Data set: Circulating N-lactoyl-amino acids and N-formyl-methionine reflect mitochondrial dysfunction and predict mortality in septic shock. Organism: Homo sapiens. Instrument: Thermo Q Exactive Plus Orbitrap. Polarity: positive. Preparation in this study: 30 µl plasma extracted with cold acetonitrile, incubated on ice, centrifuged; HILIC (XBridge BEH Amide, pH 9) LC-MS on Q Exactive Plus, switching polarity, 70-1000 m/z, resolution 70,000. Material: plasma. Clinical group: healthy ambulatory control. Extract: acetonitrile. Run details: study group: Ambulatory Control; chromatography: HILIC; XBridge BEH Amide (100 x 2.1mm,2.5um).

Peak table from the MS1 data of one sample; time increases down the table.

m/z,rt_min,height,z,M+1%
534.316,2.62,1.4e5,1,31
140.068,2.62,6.4e4,-,-
213.123,2.62,3.9e4,-,-
215.143,2.64,6.7e5,1,16
199.083,2.64,4.5e5,1,9
86.060,2.64,4.4e5,1,6
150.058,2.64,3.6e5,-,-
221.065,2.64,2.8e5,1,9
300.217,2.64,2.2e5,-,-
233.173,2.64,1.8e5,-,-
100.112,2.64,1.4e5,-,-
171.088,2.64,9.2e4,-,-
237.039,2.64,9.0e4,-,-
188.014,2.64,8.4e4,-,-
265.116,2.64,6.6e4,-,-
488.277,2.64,6.4e4,-,-
399.231,2.64,4.8e4,-,-
113.071,2.64,4.7e4,-,-
90.037,2.64,4.0e4,-,-
291.250,2.66,4.6e4,-,-
208.112,2.66,4.4e4,-,-
346.074,2.66,4.1e4,-,-
232.170,2.70,1.2e6,-,-
167.093,2.70,1.7e5,-,-
267.078,2.70,8.3e4,-,-
203.143,2.70,5.1e4,-,-
288.234,2.70,4.0e4,-,-
74.096,2.73,4.9e5,1,5
209.065,2.73,4.7e4,-,-
142.061,2.75,1.4e5,-,-
245.096,2.77,4.9e4,-,-
123.941,2.77,4.6e4,-,-
128.082,2.79,5.4e5,1,5
128.954,2.79,2.3e5,-,-
144.928,2.79,8.6e4,-,-
212.103,2.79,5.0e4,-,-
301.220,2.79,4.4e4,-,-
140.143,2.79,4.1e4,-,-
498.319,2.79,3.9e4,-,-
171.149,2.81,9.0e5,-,-
